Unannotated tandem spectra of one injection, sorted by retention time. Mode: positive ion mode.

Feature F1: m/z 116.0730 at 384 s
+++ >50%: 116.0730. + <15%: 97.0676 98.0715 99.0481 100.0771 100.9943 114.0925.

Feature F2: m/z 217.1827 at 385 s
+++ >50%: 111.1190. ++ 15-50%: 129.1301 173.0847 183.1048. + <15%: 111.0462 125.0991 129.0710 151.0783 155.0726 169.0900 170.9829 175.1218 184.9825 202.9930.

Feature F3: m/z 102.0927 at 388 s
+++ >50%: 102.0933. + <15%: 99.0677.

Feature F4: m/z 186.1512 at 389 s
+++ >50%: 107.0877 109.1032 123.1191 133.1041 141.0164 172.9797. ++ 15-50%: 105.0723 109.0666 134.9993 151.1139 153.0093 154.9683 158.9637 169.1255.

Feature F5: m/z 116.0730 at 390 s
+++ >50%: 116.0729. + <15%: 97.0664 98.0698 99.0461 100.9943.

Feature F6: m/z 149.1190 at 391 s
+++ >50%: 131.0521 132.1036. ++ 15-50%: 103.0559 105.0355 115.0420 116.0733. + <15%: 105.0722 107.0758 115.0776 116.9896 121.1035 131.0884 133.0674 134.9985.

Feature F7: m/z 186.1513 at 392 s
+++ >50%: 107.0876 109.1033 123.1190 133.1041 141.0164 172.9799. ++ 15-50%: 105.0723 109.0675 111.0826 141.1407 151.1143 154.9687 158.9621 169.1258.

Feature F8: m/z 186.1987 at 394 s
+++ >50%: 141.0166 172.9788. ++ 15-50%: 107.0877 109.1033 123.1197 133.1034 141.1416 151.1145 154.9682 158.9632. + <15%: 105.0728 140.9494 159.0281 186.1979.

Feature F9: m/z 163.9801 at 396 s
+++ >50%: 119.0211 137.0328. ++ 15-50%: 101.0102 105.0350 117.0726 120.1036 122.0992 129.0567 133.0342 135.9604 136.9557 149.0321 150.9717 151.0480.

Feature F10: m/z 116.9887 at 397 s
+++ >50%: 100.1143. + <15%: 99.0488 100.0515 100.0783 101.0624 101.9999 115.0564.

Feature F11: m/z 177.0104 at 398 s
+++ >50%: 129.0566 149.0250 163.0487. ++ 15-50%: 115.0775 131.0879 159.0823 161.0843 167.0265. + <15%: 101.0620 111.0464 141.0938 143.0732 158.9662 162.9618.

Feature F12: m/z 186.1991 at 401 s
+++ >50%: 107.0875 109.1032 133.1038 141.0168 172.9795. ++ 15-50%: 105.0727 123.1195 141.1407 151.1147 154.9683 158.9632 186.1958. + <15%: 109.0671 169.1245.

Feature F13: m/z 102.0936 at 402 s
+++ >50%: 102.0932 102.1299. ++ 15-50%: 101.0804. + <15%: 102.0602.

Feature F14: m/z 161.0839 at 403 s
+++ >50%: 129.0574 133.0672 144.0682. ++ 15-50%: 101.0620 111.0462 115.0772 117.0719 130.0541 143.1085. + <15%: 116.0744 127.0380 129.0938 143.0874 151.0479.

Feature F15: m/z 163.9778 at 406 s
+++ >50%: 119.0211 137.0324. ++ 15-50%: 101.0096 105.0356 115.0422 117.0723 121.0671 122.0987 129.0571 145.0679 147.0468 149.0335 150.9721 151.0472.

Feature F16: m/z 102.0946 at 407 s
+++ >50%: 102.0934 102.1299. + <15%: 101.0567 101.0818.

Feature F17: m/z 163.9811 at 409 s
+++ >50%: 119.0211 137.0321. ++ 15-50%: 101.0107 105.0353 115.0414 117.0714 122.0985 129.0574 136.9556 145.0684 147.0474 149.0318 150.9720 151.0480.

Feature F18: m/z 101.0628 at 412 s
+++ >50%: 98.0610.

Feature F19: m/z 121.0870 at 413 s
+++ >50%: 105.0724 107.0754. ++ 15-50%: 103.0554 104.0502 106.0684. + <15%: 91.0553 94.0695 102.0595 102.0941 105.0355 107.0503 112.0280 114.0295 118.0723.

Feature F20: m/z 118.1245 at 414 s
+++ >50%: 118.1251. + <15%: 100.0775 100.1144 101.1185 115.0582.

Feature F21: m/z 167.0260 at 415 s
+++ >50%: 111.0229. ++ 15-50%: 116.9882 134.9991 153.0103. + <15%: 105.0353 120.0835 120.9832 135.0473 138.9941 139.0285 139.0543.

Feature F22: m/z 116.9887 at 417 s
+++ >50%: 100.1141. ++ 15-50%: 100.0776. + <15%: 88.0798 98.0698 99.0816 100.9965 101.0625 115.0538.

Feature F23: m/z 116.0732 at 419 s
+++ >50%: 116.0728. + <15%: 98.0671 99.0483 100.0765 100.1182.

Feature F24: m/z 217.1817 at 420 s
+++ >50%: 111.1191. ++ 15-50%: 129.1300 173.0837 183.1048. + <15%: 111.0458 125.0983 129.0710 151.0786 155.0731 169.0888 170.9831 175.1231 184.9832 202.9941.

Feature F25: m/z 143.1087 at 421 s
+++ >50%: 125.0988. ++ 15-50%: 107.0877 111.0559 116.0727 125.0625 127.0779 143.1099. + <15%: 109.0287 109.1021 111.0809 124.0616 125.0391 126.0991 127.0420.

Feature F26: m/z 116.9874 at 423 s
+++ >50%: 100.1141. ++ 15-50%: 100.0777 115.0550. + <15%: 99.0454 101.0004 101.0642.

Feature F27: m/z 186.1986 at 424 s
+++ >50%: 107.0879 109.1033 123.1190 133.1039 141.0166 172.9799. ++ 15-50%: 105.0720 151.1151 154.9675 158.9631 169.1256. + <15%: 109.0665 111.0827 141.1405.

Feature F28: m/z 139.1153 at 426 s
+++ >50%: 121.0422. ++ 15-50%: 139.1145. + <15%: 105.0714 121.1036 122.0456.

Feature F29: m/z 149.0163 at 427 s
+++ >50%: 109.0671 114.0936 116.9883 119.0216 134.9993 135.1046 137.0321. ++ 15-50%: 107.0869 115.0414 130.0519 135.0465 138.9939 147.0471 147.0833.

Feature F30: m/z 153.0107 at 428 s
+++ >50%: 116.9882 134.9991 153.0102. ++ 15-50%: 120.9828 138.9942 139.0293. + <15%: 102.9718 107.0876 109.1027 121.0220 121.0407 135.0468 135.1040 136.0765.

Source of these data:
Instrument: Bruker qTOF
Preparation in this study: 1 micromolar amino acid standard mix analysed on a Bruker HD qTOF.
Material: amino acid standard mix, 1 micromolar
Run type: standard
Title: amino acid standard
Repository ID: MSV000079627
